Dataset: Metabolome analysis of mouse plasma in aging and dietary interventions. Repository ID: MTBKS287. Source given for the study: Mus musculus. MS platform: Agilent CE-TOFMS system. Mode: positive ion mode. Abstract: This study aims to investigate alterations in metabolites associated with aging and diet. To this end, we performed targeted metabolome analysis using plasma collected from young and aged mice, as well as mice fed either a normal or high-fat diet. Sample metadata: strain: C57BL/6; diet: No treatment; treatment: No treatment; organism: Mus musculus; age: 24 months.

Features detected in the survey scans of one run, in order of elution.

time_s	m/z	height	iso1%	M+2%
1551	67.479	2.3e3	-	-
1552	66.521	4.9e3	-	-
1552	66.757	3.8e3	-	-
1552	487.366	2.8e3	-	-
1552	385.290	2.7e3	-	-
1553	93.053	3.3e3	-	-
1554	66.181	1.3e4	-	-
1554	101.009	2.5e3	-	-
1555	66.832	3.4e3	-	-
1555	385.297	2.3e3	-	-
1556	125.039	3.0e3	-	-
1556	135.028	3.4e3	-	-
1556	66.997	3.1e3	-	-
1556	165.015	2.8e3	-	-
1557	297.245	2.8e3	-	-
1557	164.984	2.3e3	-	-
1558	67.431	2.4e3	-	-
1559	182.038	2.7e3	-	-
1559	67.370	2.5e3	-	-
1560	457.352	3.0e3	-	-
1560	67.257	2.6e3	-	-
1561	64.019	3.0e3	-	-
1562	65.935	9.5e3	-	-
1562	93.053	3.5e3	-	-
1562	385.290	2.3e3	-	-
1562	87.080	2.7e3	-	-
1563	443.334	4.8e3	-	-
1563	297.238	2.6e3	-	-
1563	201.112	2.3e3	-	-
1564	64.975	2.7e3	-	-
1565	162.990	3.9e3	-	-
1566	66.024	8.9e3	-	-
1566	64.997	2.6e3	-	-
1566	116.996	5.4e3	-	-
1566	135.028	3.8e3	-	-
1566	487.358	3.0e3	28	-
1566	385.298	2.3e3	-	-
1567	162.995	4.2e3	-	-
1567	182.038	2.6e3	-	-
1568	203.083	2.3e3	-	-
1568	165.015	2.5e3	-	-
1569	93.050	3.9e3	-	-
1569	251.073	2.8e3	-	-
1570	65.977	8.8e3	-	-
1570	68.022	3.8e3	-	-
1570	129.033	9.7e3	-	-
1570	182.033	3.2e3	-	-
1571	97.171	4.5e3	-	-
1571	66.709	4.0e3	-	-
1571	66.799	3.8e3	-	-
1571	64.017	2.8e3	-	-
1571	68.073	2.6e3	-	-
1571	183.211	2.3e3	-	-
1572	66.181	1.3e4	-	-
1572	67.280	2.6e3	-	-
1573	66.945	3.2e3	-	-
1574	162.991	3.8e3	-	-
1574	251.079	2.5e3	-	-
1575	165.015	2.4e3	-	-
1576	129.029	9.4e3	-	-
1576	66.277	6.9e3	-	-
1576	297.245	2.6e3	-	-
1576	65.920	1.0e4	-	-
1576	66.931	3.3e3	-	-
1576	182.038	2.7e3	-	-
1576	101.013	2.7e3	-	-
1576	68.080	2.5e3	-	-
1578	67.200	3.3e3	-	-
1578	67.342	2.3e3	-	-
1578	68.020	4.2e3	-	-
1579	311.260	4.3e3	-	-
1581	129.033	9.4e3	-	-
1582	135.024	3.7e3	-	-
1582	66.870	3.5e3	-	-
1582	165.014	2.6e3	-	-
1583	116.986	4.9e3	-	-
1583	267.228	2.3e3	-	-
1584	425.213	6.3e3	25	-
1584	385.291	2.6e3	-	-
1585	66.945	3.3e3	-	-
1585	165.008	2.6e3	-	-
1586	116.996	4.7e3	-	-
1587	311.254	4.9e3	-	-
1587	66.568	4.8e3	-	-
1587	162.990	4.1e3	-	-
1588	107.069	3.3e3	-	-
1588	68.017	3.9e3	-	-
1588	183.211	2.4e3	-	-
1589	129.029	9.5e3	-	-
1589	66.987	3.0e3	-	-
1589	203.078	2.9e3	-	-
1590	153.031	7.6e3	-	-
1590	83.149	2.6e3	-	-
1590	135.028	3.2e3	-	-
1591	182.033	3.3e3	-	-
1591	201.112	2.3e3	-	-
1592	66.907	3.2e3	-	-
1593	68.998	5.6e3	-	-
1593	413.323	3.6e3	-	-
1594	66.182	1.3e4	-	-
1595	55.037	1.1e4	-	-
1595	197.229	2.4e3	-	-
1597	107.069	3.8e3	16	-
1597	182.038	2.6e3	-	-
1598	66.493	5.6e3	-	-
1598	116.996	5.3e3	-	-
1598	93.050	3.6e3	-	-
1598	129.029	1.0e4	-	-
1598	251.073	2.6e3	-	-
1599	64.016	2.7e3	-	-
1599	67.465	2.3e3	-	-
1600	66.441	5.5e3	-	-
1600	64.961	2.4e3	-	-
1600	93.053	3.5e3	-	-
1600	165.015	2.5e3	-	-
1600	84.959	2.3e3	-	-
1601	162.995	3.9e3	-	-
1602	151.094	4.9e3	-	-
1602	68.017	3.9e3	-	-
1602	297.239	2.8e3	-	-
1604	66.625	4.5e3	-	-
1604	66.874	3.5e3	-	-
1606	68.022	4.0e3	-	-
1606	135.028	3.7e3	-	-
1606	67.025	3.2e3	-	-
1606	67.313	2.5e3	-	-
1606	68.017	3.9e3	-	-
1607	66.160	1.3e4	-	-
1607	66.286	7.2e3	-	-
1607	83.149	2.5e3	-	-
1608	66.230	8.1e3	-	-
1608	162.990	4.0e3	-	-
1608	66.182	1.2e4	-	-
1608	385.297	2.6e3	-	-
1609	93.053	3.4e3	-	-
1609	182.038	2.5e3	-	-
1610	67.285	2.8e3	-	-
1612	107.072	3.3e3	-	-
1612	267.228	2.3e3	-	-
1612	182.033	2.9e3	-	-
1614	165.015	2.9e3	-	-
1614	97.171	7.4e3	-	-
1616	66.535	5.2e3	-	-
1616	116.996	5.5e3	-	-
1616	162.995	3.8e3	-	-
1616	67.026	3.1e3	-	-
1617	65.883	1.0e4	-	-
1617	66.230	7.8e3	-	-
1617	66.465	5.6e3	-	-
1617	66.564	4.6e3	-	-
1618	67.399	2.4e3	-	-
1619	101.009	2.7e3	-	-
1619	165.008	2.5e3	-	-
1620	55.037	1.1e4	-	-
1620	129.029	9.5e3	-	-
1620	66.253	7.5e3	-	-
1620	66.804	3.6e3	-	-
1620	429.319	2.3e3	-	-
1620	66.888	3.3e3	-	-
1620	297.245	2.7e3	-	-
1620	68.076	2.4e3	-	-
1621	66.832	3.5e3	-	-
1621	182.037	2.9e3	-	-
1622	66.549	4.9e3	-	-
1622	97.202	2.4e3	-	-
1622	385.290	2.4e3	-	-
1622	135.024	3.3e3	-	-
1623	65.883	1.0e4	-	-
1624	66.512	5.2e3	-	-
1624	66.695	4.2e3	-	-
1625	65.935	9.6e3	-	-
1625	66.446	5.6e3	-	-
1626	66.860	3.6e3	-	-
1626	129.033	1.0e4	-	-
1627	66.884	3.5e3	-	-
1627	297.239	2.7e3	-	-
1628	67.021	3.2e3	-	-
1628	66.024	9.0e3	-	-
1630	66.465	5.3e3	-	-
1630	64.974	2.6e3	-	-
1631	297.245	2.8e3	-	-
1631	67.247	2.7e3	-	-
1632	68.020	4.1e3	-	-
1633	66.160	1.2e4	-	-
1633	93.053	3.4e3	-	-
1633	182.032	2.9e3	-	-
1634	97.171	5.6e3	-	-
1634	311.254	4.9e3	-	-
1634	83.149	2.8e3	-	-
1634	182.038	2.6e3	-	-
1636	66.521	5.1e3	-	-
1636	129.033	1.0e4	-	-
1637	66.493	5.1e3	-	-
1637	64.019	2.6e3	-	-
1638	64.980	2.7e3	-	-
1640	135.028	3.9e3	-	-
1640	67.223	2.9e3	-	-
1640	66.160	1.3e4	-	-
1640	66.253	7.8e3	-	-
1641	101.009	2.4e3	-	-
1641	385.297	2.4e3	-	-
1642	66.832	3.6e3	-	-
1642	66.230	7.9e3	-	-
1642	101.013	2.6e3	-	-
1643	162.990	4.0e3	-	-
1644	165.008	2.5e3	-	-
1645	297.238	2.8e3	-	-
1645	84.077	2.3e3	-	-
1646	311.260	4.4e3	-	-
1646	385.297	2.3e3	-	-
1646	67.295	2.6e3	-	-
1649	55.037	1.1e4	-	-
1649	66.207	9.8e3	-	-
1649	385.290	2.5e3	-	-
1650	66.375	6.1e3	-	-
1650	97.211	2.4e3	-	-
1651	162.995	3.6e3	-	-
1651	165.007	2.5e3	-	-
1652	66.549	4.8e3	-	-
1652	93.053	3.5e3	-	-
1652	487.358	2.9e3	-	-
1653	66.427	5.7e3	-	-
1653	93.050	3.6e3	-	-
1653	67.228	2.9e3	-	-
1653	67.412	2.3e3	-	-
1654	66.399	5.9e3	-	-
1655	129.029	1.0e4	-	-
1656	69.000	5.1e3	-	-
1656	107.072	4.1e3	-	-
1656	67.021	3.1e3	-	-
1656	97.202	2.5e3	-	-
1657	65.921	9.8e3	-	-
1659	66.427	5.7e3	-	-
1659	165.014	2.5e3	-	-
1660	129.033	1.0e4	-	-
1660	65.986	9.2e3	-	-
1660	251.073	2.8e3	-	-
1660	67.266	2.6e3	-	-
1660	66.230	8.0e3	-	-
1660	182.032	3.1e3	-	-
1661	487.358	2.7e3	-	-
1662	66.742	3.8e3	-	-
1662	64.979	2.5e3	-	-
1662	385.290	2.5e3	-	-
1663	97.171	4.4e3	-	-
1663	67.351	2.6e3	-	-
1664	66.747	4.0e3	-	-
1664	66.813	3.6e3	-	-
1665	267.228	2.3e3	-	-
1669	66.964	3.0e3	-	-
1669	385.290	2.3e3	-	-
1670	68.997	5.2e3	-	-
1670	93.052	3.6e3	-	-
1670	66.484	5.1e3	-	-
1670	66.898	3.2e3	-	-
1670	101.013	2.7e3	-	-
1671	116.996	5.3e3	-	-
1671	66.761	4.0e3	-	-
1671	67.200	3.1e3	-	-
1671	101.009	2.5e3	-	-
1672	162.990	4.4e3	-	-
1672	66.296	6.8e3	-	-
1673	66.024	8.5e3	-	-
1673	51.106	2.3e3	-	-
1674	67.025	3.3e3	-	-
1674	487.359	2.9e3	-	-
1674	68.071	2.5e3	-	-
1675	162.995	4.1e3	-	-
1675	182.038	2.7e3	-	-
1676	66.648	4.3e3	-	-
1676	68.023	4.0e3	-	-
1676	64.980	2.7e3	-	-
1676	129.033	1.0e4	-	-
1676	413.323	3.1e3	-	-
1677	385.291	2.6e3	-	-
1678	97.211	2.4e3	-	-
1678	66.160	1.3e4	-	-
1680	297.239	2.7e3	27	-
1680	64.895	2.3e3	-	-
1681	203.078	3.0e3	-	-
1681	165.008	2.7e3	-	-
1682	183.211	2.4e3	-	-
1682	67.360	2.4e3	-	-
1683	66.578	4.7e3	-	-
1683	93.049	4.0e3	-	-
1684	129.029	1.0e4	-	-
1684	116.986	4.8e3	-	-
1685	93.053	3.3e3	-	-
1685	67.247	2.7e3	-	-
1686	65.841	1.2e4	-	-
1686	66.841	3.7e3	-	-
1686	66.860	3.5e3	-	-
1690	297.245	2.8e3	-	-
1690	66.014	8.3e3	-	-
1690	66.253	7.7e3	-	-
1690	64.019	2.6e3	-	-
1690	385.298	2.4e3	-	-
1692	66.418	5.7e3	-	-
1692	93.050	3.6e3	-	-
1694	116.996	5.6e3	-	-
1694	66.634	4.4e3	-	-
1696	67.417	2.3e3	-	-
1697	66.738	4.0e3	-	-
1698	66.526	5.0e3	-	-
1698	183.211	2.3e3	-	-
1699	66.181	1.3e4	-	-
1699	66.024	8.7e3	-	-
1699	66.813	3.7e3	-	-
1700	97.212	2.4e3	-	-
1700	182.038	2.9e3	-	-
1701	413.323	3.7e3	-	-
1701	457.352	3.1e3	-	-
1701	201.112	2.4e3	-	-
1702	55.037	9.9e3	-	-
1703	129.033	1.0e4	-	-
1704	66.347	6.5e3	-	-
1704	64.020	2.8e3	-	-
1704	165.015	2.5e3	-	-
1704	385.291	2.5e3	-	-
1704	129.029	1.0e4	-	-
1704	66.978	3.1e3	-	-
1706	107.069	3.5e3	-	-
1706	87.081	2.8e3	-	-
1706	66.319	7.0e3	-	-
1707	65.873	1.0e4	-	-
1707	66.634	4.4e3	-	-
1707	101.009	2.7e3	-	-
1707	267.228	2.4e3	-	-
1708	66.427	5.6e3	-	-
1708	182.033	3.5e3	-	-
1708	67.171	3.3e3	-	-
1708	93.050	3.6e3	-	-
1709	107.072	4.0e3	-	-
1710	68.018	4.0e3	-	-
1711	66.921	3.2e3	-	-
1712	251.073	2.7e3	-	-
1713	425.219	6.9e3	-	-
1713	311.254	4.6e3	-	-
1714	385.298	2.3e3	-	-
1716	93.053	3.3e3	-	-
1717	116.986	4.4e3	-	-
1717	64.022	2.5e3	-	-
1718	65.991	8.9e3	-	-
1718	311.260	4.3e3	-	-
1718	66.181	1.3e4	-	-
1719	66.964	3.2e3	-	-
1719	51.106	2.3e3	-	-
1720	297.238	2.6e3	-	-
1720	66.516	5.0e3	-	-
1720	97.211	2.5e3	-	-
1722	66.775	3.7e3	-	-
1723	129.033	9.4e3	-	-
1723	182.038	2.8e3	-	-
1724	66.024	8.6e3	-	-
1724	65.822	1.1e4	-	-
1725	385.290	2.6e3	-	-
1726	182.033	3.1e3	-	-
1726	297.245	2.6e3	-	-
1727	66.710	3.9e3	-	-
1728	68.067	2.7e3	-	-
1729	97.172	3.7e3	-	-
1729	297.239	2.6e3	-	-
1730	93.053	3.3e3	-	-
1730	165.008	2.7e3	-	-
1732	487.358	3.0e3	-	-
1732	97.202	2.5e3	-	-
1733	66.738	4.1e3	-	-
1733	66.766	3.9e3	-	-
1733	64.016	2.7e3	-	-
1734	67.238	2.8e3	-	-
1735	129.029	1.0e4	-	-
1735	425.212	6.2e3	-	-
1736	66.230	8.1e3	-	-
1738	297.238	2.6e3	-	-
1738	67.399	2.4e3	-	-
1738	251.073	2.6e3	-	-
1739	116.986	4.7e3	-	-
1739	162.991	3.7e3	-	-
1739	182.038	2.5e3	-	-
1740	66.822	3.6e3	-	-
1740	66.851	3.5e3	-	-
1740	97.202	2.5e3	-	-
1742	129.033	9.8e3	-	-
1742	55.037	9.7e3	-	-
1742	66.549	5.1e3	-	-
1742	66.898	3.4e3	-	-
1742	183.216	2.5e3	-	-
1742	66.587	5.0e3	-	-
1742	107.073	3.8e3	-	-
1742	66.827	3.7e3	-	-
1742	385.291	2.3e3	-	-
1743	83.149	2.5e3	-	-
1743	297.245	2.4e3	-	-
1744	67.276	2.7e3	-	-
1744	267.228	2.6e3	-	-
1744	137.032	2.6e3	-	-
1746	65.949	9.5e3	-	-
1746	182.033	2.9e3	-	-
1746	97.211	2.4e3	-	-
1746	101.009	2.3e3	-	-
